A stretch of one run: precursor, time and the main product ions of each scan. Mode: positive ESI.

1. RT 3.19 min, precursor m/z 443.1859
m/z 443.1859 <27%>, 413.1248 <3%>, 333.2082 <3%>, 282.1393 <14%>, 281.1750 <12%>, 281.1360 <100%>, 250.9422 <4%>, 232.9316 <4%>, 232.0732 <9%>, 134.9829 <2%>, 134.0464 <8%>, 107.0861 <2%>, 105.0704 <4%>, 102.0926 <2%>, 99.0445 <2%>, 88.0402 <3%>, 85.0290 <2%>, 81.0706 <3%>

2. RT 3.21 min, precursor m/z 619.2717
m/z 471.2618 <3%>, 447.3451 <4%>, 213.0590 <8%>, 212.1365 <10%>, 212.0555 <65%>, 211.1331 <65%>, 195.0486 <13%>, 194.1288 <4%>, 194.0449 <100%>, 193.1225 <28%>, 175.1116 <6%>, 167.0536 <7%>, 166.0500 <89%>, 138.0566 <4%>, 111.0816 <3%>, 95.0492 <6%>, 83.0857 <7%>, 81.0337 <13%>

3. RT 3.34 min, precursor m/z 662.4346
m/z 651.0015 <3%>, 483.3613 <12%>, 447.3554 <6%>, 346.9740 <3%>, 299.3130 <5%>, 291.2209 <3%>, 256.8132 <3%>, 233.1790 <16%>, 175.1331 <40%>, 121.0661 <4%>, 118.0950 <3%>, 117.0911 <100%>, 115.0767 <6%>, 99.0812 <4%>, 85.0293 <3%>

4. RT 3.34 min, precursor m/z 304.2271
m/z 304.2266 <100%>, 301.0952 <6%>, 288.2347 <1%>, 286.1291 <3%>, 285.1241 <2%>, 283.0854 <18%>, 272.1476 <5%>, 271.1447 <4%>, 265.0788 <3%>, 257.1098 <3%>, 239.0956 <3%>, 188.0333 <1%>, 161.0727 <1%>, 111.1181 <2%>, 107.0869 <1%>, 105.0714 <1%>, 91.0550 <1%>, 90.9773 <2%>

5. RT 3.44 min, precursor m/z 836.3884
m/z 675.3424 <9%>, 674.3427 <13%>, 637.8152 <7%>, 599.3076 <7%>, 597.8262 <6%>, 528.2916 <36%>, 527.2794 <100%>, 509.2752 <8%>, 459.2188 <8%>, 458.2177 <10%>, 407.2414 <8%>, 356.1946 <9%>, 285.1255 <7%>, 270.1059 <8%>, 231.0457 <10%>, 187.8466 <6%>, 102.8665 <5%>, 91.0546 <7%>

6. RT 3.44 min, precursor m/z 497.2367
m/z 497.2354 <100%>, 447.3507 <4%>, 447.1008 <10%>, 429.0902 <12%>, 340.0662 <6%>, 185.0086 <4%>, 140.0697 <14%>, 106.9635 <4%>, 81.0708 <3%>

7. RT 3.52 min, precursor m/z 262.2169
m/z 262.2164 <100%>, 232.2089 <1%>, 220.1008 <2%>, 217.0768 <1%>, 204.1387 <5%>, 202.1610 <1%>, 187.0776 <1%>, 184.1363 <2%>, 178.0526 <2%>, 166.0501 <7%>, 122.0618 <1%>, 121.0660 <1%>, 93.0706 <1%>, 90.9768 <11%>, 84.9602 <1%>

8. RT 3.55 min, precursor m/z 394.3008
m/z 394.3002 <18%>, 377.2950 <10%>, 376.2870 <30%>, 362.2738 <4%>, 350.2751 <9%>, 307.2318 <9%>, 254.1747 <21%>, 252.1609 <4%>, 168.1021 <100%>, 166.0862 <40%>, 154.0885 <11%>, 145.0512 <5%>, 127.0407 <14%>, 121.0662 <15%>, 119.0870 <5%>, 105.0709 <4%>, 105.0193 <9%>, 85.0295 <11%>

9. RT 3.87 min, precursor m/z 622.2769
m/z 622.2773 <100%>, 605.2706 <5%>, 604.2703 <9%>, 577.2548 <7%>, 495.2339 <8%>, 494.2372 <28%>, 493.2348 <82%>, 476.2363 <6%>, 475.2245 <10%>, 374.2188 <5%>, 350.1837 <7%>, 349.1811 <29%>, 347.1644 <7%>, 296.0882 <5%>, 278.0746 <17%>, 251.0648 <7%>, 221.0535 <10%>, 167.0452 <5%>

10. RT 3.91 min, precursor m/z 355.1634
m/z 355.1631 <34%>, 308.9018 <7%>, 240.1638 <11%>, 220.9347 <25%>, 216.1633 <13%>, 208.1357 <8%>, 203.0908 <32%>, 202.0872 <44%>, 188.0712 <10%>, 184.1363 <18%>, 175.0630 <9%>, 166.0523 <9%>, 160.0392 <12%>, 124.0883 <11%>, 103.0958 <11%>, 102.0914 <100%>, 90.9767 <34%>, 81.0710 <10%>

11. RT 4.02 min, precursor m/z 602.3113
m/z 602.3088 <4%>, 527.2798 <4%>, 457.2583 <7%>, 456.2607 <32%>, 455.2575 <100%>, 409.2545 <4%>, 370.2420 <5%>, 353.2388 <4%>, 352.2306 <18%>, 277.2162 <8%>, 273.1242 <6%>, 272.1187 <19%>, 231.0434 <6%>, 170.1001 <23%>, 162.0242 <4%>, 116.0178 <4%>, 95.0865 <4%>, 81.0702 <5%>

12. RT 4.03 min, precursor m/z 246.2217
m/z 246.2216 <100%>, 177.1474 <2%>, 176.1436 <13%>, 148.0875 <2%>, 125.0906 <2%>, 124.0871 <60%>

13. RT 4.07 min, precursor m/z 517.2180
m/z 517.2172 <23%>, 423.2338 <4%>, 407.2318 <3%>, 406.2284 <28%>, 405.2250 <100%>, 350.2030 <3%>, 349.1984 <10%>, 277.1787 <4%>, 137.0598 <7%>, 134.9817 <4%>

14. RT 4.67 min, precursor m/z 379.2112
m/z 379.2151 <100%>, 361.2013 <4%>, 338.2701 <3%>, 331.1931 <5%>, 323.1646 <5%>, 294.1425 <3%>, 293.1364 <17%>, 220.1066 <9%>, 219.0996 <73%>, 207.1021 <5%>, 195.1016 <5%>, 135.0432 <3%>, 131.0869 <3%>, 121.1023 <3%>, 105.0710 <14%>, 95.0861 <3%>, 91.9264 <3%>, 84.0816 <3%>

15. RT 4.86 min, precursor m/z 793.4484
m/z 439.1991 <3%>, 438.1971 <29%>, 437.1937 <100%>, 380.2492 <3%>, 379.2460 <13%>

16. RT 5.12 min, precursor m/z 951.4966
m/z 507.2687 <26%>, 506.2573 <17%>, 505.2539 <61%>, 487.2431 <4%>, 470.2363 <5%>, 469.2327 <48%>, 413.2073 <5%>, 335.2577 <7%>, 314.2769 <5%>, 313.2731 <29%>, 312.2608 <4%>, 311.2575 <13%>, 195.0030 <100%>, 176.9925 <18%>, 134.9818 <18%>, 95.0856 <6%>, 83.0857 <4%>, 81.0701 <4%>

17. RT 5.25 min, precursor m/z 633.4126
m/z 633.4166 <67%>, 521.4206 <100%>, 221.1581 <65%>, 181.1255 <71%>, 163.1147 <69%>, 151.0779 <54%>, 149.1350 <45%>, 145.1035 <45%>, 133.1033 <56%>, 121.1031 <68%>, 119.0873 <53%>, 109.1028 <51%>, 107.0871 <63%>, 105.0714 <49%>, 95.0869 <61%>, 95.0505 <86%>, 93.0712 <63%>, 81.0711 <75%>

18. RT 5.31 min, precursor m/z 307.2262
m/z 307.2231 <72%>, 291.1956 <54%>, 277.2160 <59%>, 275.2004 <100%>, 147.1171 <49%>, 145.1013 <45%>, 133.1013 <60%>, 121.1013 <46%>, 119.0856 <62%>, 109.1013 <40%>, 109.0649 <38%>, 107.0856 <56%>, 105.0700 <53%>, 95.0857 <65%>, 93.0700 <68%>, 83.0858 <45%>, 81.0701 <99%>, 79.0545 <43%>

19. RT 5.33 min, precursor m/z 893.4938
m/z 473.2540 <3%>, 472.2520 <27%>, 471.2484 <100%>, 446.2367 <8%>, 445.2330 <36%>, 359.2557 <5%>, 338.2776 <3%>, 337.2736 <16%>, 312.2615 <2%>, 311.2577 <9%>, 209.0188 <3%>, 134.9819 <71%>, 121.1012 <3%>, 109.1013 <3%>, 97.1012 <3%>, 95.0856 <4%>, 83.0857 <4%>, 81.0700 <4%>

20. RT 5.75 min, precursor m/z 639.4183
m/z 608.2578 <7%>, 607.2544 <14%>, 580.2688 <14%>, 567.2515 <10%>, 566.2479 <50%>, 565.2451 <100%>, 547.2304 <7%>, 521.2560 <18%>, 504.2475 <11%>, 503.2444 <27%>, 480.2504 <12%>, 479.2538 <6%>, 466.2309 <14%>, 465.2284 <30%>, 363.2138 <9%>, 347.2199 <11%>, 121.1027 <6%>, 107.0867 <6%>

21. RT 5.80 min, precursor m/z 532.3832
m/z 447.3473 <6%>, 329.2139 <8%>, 269.1381 <32%>, 214.0796 <12%>, 213.0761 <100%>, 212.0641 <6%>, 211.0604 <12%>, 195.0656 <22%>, 185.0809 <8%>, 167.0707 <14%>, 149.0600 <11%>, 143.0164 <45%>, 139.0755 <8%>, 123.0820 <7%>, 121.0648 <7%>, 115.0214 <11%>, 95.0857 <7%>, 89.0058 <9%>

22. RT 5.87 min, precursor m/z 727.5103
m/z 687.4568 <5%>, 686.4396 <14%>, 685.4398 <12%>, 367.1949 <8%>, 366.1917 <38%>, 325.1858 <13%>, 324.1806 <69%>, 307.1732 <21%>, 306.1695 <100%>, 289.1672 <5%>, 288.1593 <21%>, 279.1635 <12%>, 270.1487 <8%>, 261.1519 <8%>, 260.1645 <27%>, 243.1410 <6%>, 242.1542 <18%>, 233.1541 <6%>

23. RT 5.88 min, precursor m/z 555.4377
m/z 366.2639 <4%>, 337.2732 <3%>, 259.1903 <4%>, 255.1421 <5%>, 254.1387 <28%>, 237.1317 <16%>, 236.1283 <100%>, 209.1363 <3%>, 208.1335 <19%>, 182.1259 <5%>, 181.1225 <41%>, 163.1120 <4%>, 150.1278 <3%>, 149.1327 <2%>, 121.1013 <3%>, 109.1013 <2%>, 95.0856 <4%>, 81.0701 <2%>

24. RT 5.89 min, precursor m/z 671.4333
m/z 568.4349 <8%>, 394.1319 <10%>, 393.1299 <44%>, 391.2137 <4%>, 376.1216 <19%>, 375.1193 <100%>, 375.0753 <3%>, 357.1115 <4%>, 343.0925 <18%>, 335.1825 <11%>, 316.1014 <10%>, 315.0968 <45%>, 297.0866 <12%>, 279.0891 <5%>, 269.0914 <9%>, 255.0805 <9%>, 168.0678 <6%>, 89.0598 <11%>

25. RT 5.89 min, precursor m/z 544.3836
m/z 447.3557 <3%>, 243.0904 <18%>, 227.0948 <10%>, 225.0792 <8%>, 201.0776 <4%>, 185.0810 <22%>, 184.0684 <13%>, 183.0652 <100%>, 167.0727 <10%>, 166.0595 <3%>, 165.0547 <26%>, 139.0766 <4%>, 137.0598 <27%>, 121.0662 <3%>, 95.0863 <4%>, 93.0708 <3%>, 91.0549 <3%>, 81.0708 <3%>

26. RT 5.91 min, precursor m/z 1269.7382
m/z 609.2972 <4%>, 608.2948 <38%>, 607.2918 <100%>, 548.2733 <8%>, 547.2704 <21%>, 461.2321 <3%>, 460.2245 <2%>

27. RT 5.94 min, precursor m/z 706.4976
m/z 665.4610 <2%>, 664.4575 <14%>, 663.4542 <34%>, 609.3986 <3%>, 608.3948 <18%>, 607.3915 <50%>, 553.3361 <2%>, 552.3317 <16%>, 551.3286 <48%>, 497.2722 <4%>, 496.2694 <30%>, 495.2662 <100%>, 440.2069 <15%>, 439.2035 <59%>, 384.1446 <7%>, 383.1410 <32%>, 328.0814 <2%>, 327.0778 <13%>

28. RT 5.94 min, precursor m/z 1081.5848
m/z 609.2976 <5%>, 608.2953 <45%>, 607.2921 <100%>, 548.2737 <19%>, 547.2708 <49%>, 461.2335 <6%>, 460.2281 <3%>

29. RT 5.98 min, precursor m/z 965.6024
m/z 901.5503 <9%>, 679.5959 <9%>, 655.2815 <11%>, 638.2790 <10%>, 637.2774 <25%>, 594.2612 <9%>, 530.9720 <7%>, 524.2512 <8%>, 515.5803 <8%>, 405.2082 <24%>, 404.1969 <100%>, 391.1917 <12%>, 390.1820 <51%>, 376.1686 <9%>, 372.1704 <61%>, 153.8466 <7%>, 149.1020 <6%>, 120.9186 <7%>

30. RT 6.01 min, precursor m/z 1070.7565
m/z 664.4601 <28%>, 663.4550 <61%>, 608.3962 <17%>, 607.3918 <50%>, 552.3320 <25%>, 551.3293 <59%>, 496.2695 <33%>, 495.2665 <100%>, 440.2159 <12%>, 439.2047 <42%>, 384.1508 <4%>, 383.1465 <10%>, 327.0824 <8%>, 300.8525 <2%>, 294.1719 <4%>, 257.8509 <2%>, 177.8815 <3%>, 149.0245 <3%>

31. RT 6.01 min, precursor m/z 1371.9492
m/z 709.5287 <8%>, 708.5290 <8%>, 665.4630 <13%>, 664.4573 <40%>, 663.4547 <69%>, 609.4076 <8%>, 608.3961 <38%>, 607.3909 <47%>, 553.3433 <6%>, 552.3337 <37%>, 551.3285 <63%>, 497.2812 <4%>, 496.2706 <46%>, 495.2664 <100%>, 440.2084 <15%>, 439.2041 <36%>, 384.1500 <4%>, 383.1413 <15%>

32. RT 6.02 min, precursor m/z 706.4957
m/z 665.4601 <3%>, 664.4575 <17%>, 663.4543 <43%>, 609.3987 <3%>, 608.3948 <21%>, 607.3914 <57%>, 553.3351 <2%>, 552.3322 <18%>, 551.3286 <56%>, 497.2726 <3%>, 496.2694 <30%>, 495.2662 <100%>, 440.2069 <13%>, 439.2036 <56%>, 384.1443 <7%>, 383.1411 <32%>, 327.0779 <11%>

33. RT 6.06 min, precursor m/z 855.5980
m/z 494.2856 <6%>, 452.2636 <18%>, 434.2547 <14%>, 420.2082 <7%>, 396.2087 <6%>, 379.1954 <24%>, 378.1915 <100%>, 361.1902 <9%>, 360.1809 <39%>, 342.1708 <17%>, 332.1858 <38%>, 316.1953 <7%>, 315.1820 <10%>, 314.1747 <47%>, 296.1638 <19%>, 287.1681 <9%>, 286.1792 <12%>, 268.1741 <11%>

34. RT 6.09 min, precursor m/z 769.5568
m/z 409.2414 <10%>, 408.2385 <35%>, 353.1799 <21%>, 352.1760 <100%>, 335.1682 <23%>, 334.1649 <98%>, 317.1586 <6%>, 316.1542 <25%>, 307.1780 <6%>, 306.1695 <33%>, 298.1430 <6%>, 289.1656 <9%>, 288.1592 <48%>, 270.1489 <29%>, 261.1447 <7%>, 260.1646 <25%>, 243.1374 <13%>, 242.1541 <28%>

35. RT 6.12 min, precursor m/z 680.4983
m/z 664.4571 <24%>, 663.4550 <40%>, 613.4467 <20%>, 608.3953 <28%>, 607.3913 <59%>, 552.3324 <24%>, 551.3293 <58%>, 496.2694 <37%>, 495.2662 <100%>, 440.2069 <20%>, 439.2035 <55%>, 383.1411 <32%>, 337.2739 <13%>, 327.0775 <12%>, 306.1331 <34%>, 288.1229 <28%>, 277.1795 <25%>, 137.0599 <25%>

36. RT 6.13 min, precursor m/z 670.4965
m/z 610.4687 <15%>, 396.2759 <15%>, 350.1971 <10%>, 326.1606 <10%>, 312.1490 <16%>, 306.2063 <12%>, 294.1338 <31%>, 284.1487 <17%>, 266.1432 <10%>, 251.1475 <29%>, 250.1438 <100%>, 238.1445 <13%>, 228.0873 <10%>, 210.0764 <31%>, 209.1401 <11%>, 208.1333 <48%>, 182.0813 <22%>, 164.0704 <10%>

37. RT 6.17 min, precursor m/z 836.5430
m/z 682.4533 <6%>, 681.4481 <12%>, 526.2184 <8%>, 495.1960 <24%>, 494.1927 <72%>, 463.1698 <21%>, 462.1663 <65%>, 444.1559 <4%>, 434.1718 <8%>, 418.1785 <4%>, 416.1611 <10%>, 404.1539 <25%>, 403.1506 <100%>, 388.1690 <5%>, 371.1243 <6%>, 344.1316 <4%>, 343.1291 <15%>, 327.1333 <7%>

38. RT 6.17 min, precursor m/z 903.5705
m/z 903.5687 <41%>, 886.5712 <15%>, 885.5723 <20%>, 626.2688 <49%>, 625.2654 <79%>, 608.2709 <17%>, 607.2510 <35%>, 566.2499 <31%>, 565.2455 <79%>, 547.2452 <17%>, 539.2613 <35%>, 538.2570 <100%>, 537.2501 <81%>, 521.2555 <35%>, 504.2470 <28%>, 503.2443 <65%>, 465.2357 <16%>, 89.0607 <16%>

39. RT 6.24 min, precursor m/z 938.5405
m/z 880.5297 <4%>, 879.5305 <4%>, 660.2422 <5%>, 629.2209 <6%>, 628.2169 <7%>, 603.2312 <15%>, 602.2327 <55%>, 601.2301 <100%>, 586.2054 <3%>, 557.1886 <3%>, 556.1909 <12%>, 555.1879 <22%>, 527.2034 <7%>, 526.2162 <16%>, 525.2135 <32%>, 514.1794 <7%>, 513.1769 <14%>, 469.1880 <5%>

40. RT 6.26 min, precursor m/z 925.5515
m/z 648.2784 <29%>, 647.2727 <64%>, 630.2424 <10%>, 629.2270 <21%>, 583.2281 <8%>, 557.2077 <10%>, 556.1961 <18%>, 516.2469 <8%>, 511.2182 <10%>, 416.1691 <12%>, 380.1721 <17%>, 379.1703 <7%>, 335.1585 <23%>, 334.1550 <100%>, 313.0960 <8%>, 295.0848 <7%>, 283.1439 <13%>, 95.0865 <7%>

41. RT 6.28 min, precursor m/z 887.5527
m/z 887.5490 <40%>, 610.2591 <39%>, 609.2577 <100%>, 608.2625 <41%>, 607.2534 <18%>, 594.2804 <17%>, 593.2769 <46%>, 592.2651 <57%>, 591.2612 <93%>, 559.2349 <16%>, 550.2302 <30%>, 549.2271 <89%>, 548.2391 <19%>, 534.2579 <18%>, 533.2562 <46%>, 532.2435 <14%>, 531.2402 <40%>, 515.2467 <13%>

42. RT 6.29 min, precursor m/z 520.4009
m/z 520.4005 <65%>, 408.2742 <9%>, 296.1539 <13%>, 279.1465 <6%>, 278.1385 <32%>, 251.1473 <18%>, 250.1439 <100%>, 250.1205 <5%>, 233.1402 <5%>, 232.1339 <21%>, 209.1204 <7%>, 208.1364 <5%>, 191.1070 <31%>, 190.1228 <13%>, 177.0550 <9%>, 163.1125 <7%>, 149.0964 <19%>, 131.0870 <4%>

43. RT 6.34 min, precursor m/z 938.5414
m/z 661.2465 <3%>, 660.2432 <4%>, 629.2234 <9%>, 628.2183 <5%>, 603.2315 <15%>, 602.2328 <57%>, 601.2301 <100%>, 586.2062 <5%>, 557.1899 <3%>, 556.1909 <10%>, 555.1880 <20%>, 543.2236 <3%>, 527.2005 <7%>, 526.2160 <17%>, 525.2136 <34%>, 514.1787 <7%>, 513.1774 <15%>, 469.1873 <6%>

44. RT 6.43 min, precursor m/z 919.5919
m/z 919.5953 <83%>, 643.3043 <6%>, 642.3012 <45%>, 641.2975 <100%>, 640.2895 <32%>, 610.2757 <12%>, 609.2720 <27%>, 599.2512 <5%>, 596.2602 <6%>, 595.2547 <14%>, 582.2812 <32%>, 581.2780 <70%>, 571.2672 <4%>, 567.2600 <8%>, 566.2612 <4%>, 535.2343 <8%>, 508.2451 <8%>, 507.2391 <11%>

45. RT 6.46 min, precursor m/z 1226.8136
m/z 260.1725 <17%>, 259.1692 <100%>, 219.1747 <7%>, 219.1019 <5%>, 203.1067 <13%>, 163.0391 <2%>

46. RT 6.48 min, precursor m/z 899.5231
m/z 899.5299 <100%>, 841.5181 <11%>, 840.5311 <28%>, 839.5248 <29%>, 623.2653 <9%>, 593.2878 <14%>, 591.2656 <9%>, 589.2501 <7%>, 545.2322 <9%>, 533.2639 <10%>, 531.2481 <9%>, 487.2200 <15%>, 395.1738 <7%>, 339.1120 <11%>, 293.1049 <9%>, 275.0963 <8%>, 184.0745 <10%>, 83.0730 <7%>

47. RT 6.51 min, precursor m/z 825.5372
m/z 547.3352 <6%>, 519.3039 <8%>, 464.2994 <7%>, 353.1794 <8%>, 352.1763 <37%>, 335.1687 <17%>, 334.1650 <100%>, 316.1545 <13%>, 307.1776 <4%>, 306.1694 <29%>, 289.1676 <5%>, 288.1592 <30%>, 270.1488 <8%>, 261.1718 <6%>, 260.1646 <23%>, 121.1030 <4%>, 95.0866 <6%>, 81.0711 <6%>

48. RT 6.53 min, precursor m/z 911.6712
m/z 556.2496 <3%>, 438.2224 <8%>, 420.2086 <7%>, 396.2037 <18%>, 379.1963 <23%>, 378.1917 <100%>, 378.1472 <5%>, 361.1920 <7%>, 360.1810 <29%>, 342.1714 <14%>, 332.1860 <26%>, 315.1837 <4%>, 314.1807 <30%>, 309.1004 <4%>, 296.1646 <14%>, 275.2028 <4%>, 268.1738 <9%>, 93.0708 <4%>

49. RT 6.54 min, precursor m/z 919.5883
m/z 919.5952 <63%>, 643.3074 <6%>, 642.3018 <46%>, 641.2983 <100%>, 640.2906 <31%>, 610.2745 <16%>, 609.2720 <28%>, 595.2549 <14%>, 582.2803 <31%>, 581.2782 <74%>, 572.2684 <5%>, 571.2537 <10%>, 567.2625 <6%>, 549.2592 <5%>, 535.2350 <11%>, 511.2336 <7%>, 508.2534 <5%>, 507.2383 <11%>

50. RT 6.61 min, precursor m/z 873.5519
m/z 873.5512 <32%>, 597.2621 <4%>, 596.2588 <35%>, 595.2554 <89%>, 594.2475 <38%>, 537.2404 <4%>, 536.2377 <38%>, 535.2346 <100%>, 463.2111 <7%>, 462.2032 <9%>, 461.1964 <10%>

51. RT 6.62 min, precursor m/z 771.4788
m/z 611.4465 <2%>, 429.1311 <10%>, 379.1150 <14%>, 366.1088 <9%>, 365.0987 <49%>, 347.0872 <11%>, 334.0755 <22%>, 333.0719 <100%>, 97.1020 <2%>, 95.0863 <2%>, 81.0707 <2%>

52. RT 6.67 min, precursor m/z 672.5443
m/z 656.5369 <17%>, 291.1998 <5%>, 282.1375 <5%>, 272.2259 <7%>, 254.2144 <10%>, 231.0897 <5%>, 215.0858 <4%>, 214.0829 <17%>, 213.0760 <100%>, 195.0670 <6%>, 177.0568 <6%>, 164.8370 <4%>, 149.0612 <4%>, 139.0768 <4%>, 119.0866 <6%>, 109.1024 <4%>, 95.0863 <4%>, 89.0605 <4%>

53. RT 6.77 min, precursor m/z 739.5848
m/z 739.5757 <2%>, 575.4350 <2%>, 460.1925 <2%>, 326.1645 <4%>, 309.1520 <19%>, 308.1487 <100%>, 308.1166 <6%>, 290.1393 <14%>, 280.1538 <11%>, 272.1331 <5%>, 262.1435 <20%>, 244.1368 <10%>, 234.1492 <11%>, 224.0952 <4%>, 218.1572 <6%>, 216.1389 <11%>, 121.0652 <4%>, 81.0709 <2%>

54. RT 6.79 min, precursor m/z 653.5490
m/z 447.3463 <4%>, 283.1367 <15%>, 282.1332 <93%>, 265.1263 <15%>, 264.1229 <100%>, 238.1437 <3%>, 236.1281 <15%>, 220.1333 <2%>, 218.1178 <8%>, 193.1418 <4%>, 192.1384 <38%>, 191.1264 <3%>, 190.1227 <18%>, 168.1022 <3%>, 165.1274 <6%>, 163.1119 <10%>, 150.0914 <4%>, 107.0493 <6%>

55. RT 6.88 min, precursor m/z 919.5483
m/z 852.6726 <23%>, 643.2845 <22%>, 642.2644 <62%>, 641.2601 <100%>, 640.2682 <25%>, 625.2746 <34%>, 610.2501 <27%>, 609.2551 <34%>, 605.2509 <22%>, 582.2418 <41%>, 581.2393 <95%>, 565.2495 <51%>, 552.2791 <23%>, 551.2714 <23%>, 503.2526 <21%>, 367.0996 <27%>, 339.0975 <54%>, 269.1303 <21%>

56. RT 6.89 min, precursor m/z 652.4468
m/z 608.3948 <35%>, 607.3919 <51%>, 552.3334 <26%>, 551.3291 <72%>, 541.3943 <7%>, 496.2700 <49%>, 495.2658 <100%>, 440.2146 <19%>, 439.2048 <55%>, 383.1417 <29%>, 327.0829 <13%>, 282.1333 <77%>, 280.1224 <16%>, 264.1224 <48%>, 263.1147 <8%>, 262.1072 <38%>, 192.1383 <26%>, 190.1255 <18%>

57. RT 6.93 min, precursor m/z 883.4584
m/z 883.4611 <100%>, 607.2523 <14%>, 606.2388 <26%>, 605.2360 <77%>, 594.2903 <4%>, 593.2820 <3%>, 547.2451 <7%>, 534.2628 <4%>, 533.2626 <3%>, 330.0361 <3%>, 329.0276 <34%>, 323.2006 <12%>, 286.9846 <3%>, 270.9855 <23%>, 177.0573 <12%>, 177.0423 <3%>, 95.0861 <3%>, 81.0708 <3%>

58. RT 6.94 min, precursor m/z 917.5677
m/z 886.5565 <36%>, 885.5516 <38%>, 641.2609 <18%>, 640.2472 <26%>, 639.2450 <56%>, 621.2323 <21%>, 609.2378 <29%>, 608.2598 <47%>, 607.2560 <100%>, 592.2324 <20%>, 591.2261 <20%>, 590.2486 <35%>, 589.2461 <81%>, 580.2262 <26%>, 579.2226 <51%>, 577.2073 <30%>, 563.2679 <27%>, 339.0989 <20%>

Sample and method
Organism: Zea mays
Acquired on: Q-Exactive
Preparation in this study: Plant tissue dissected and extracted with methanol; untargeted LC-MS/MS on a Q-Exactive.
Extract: methanol
Treatment: untreated control
Material: corn plant tissue
Study: Corn-Bacillus Interaction V
Accession: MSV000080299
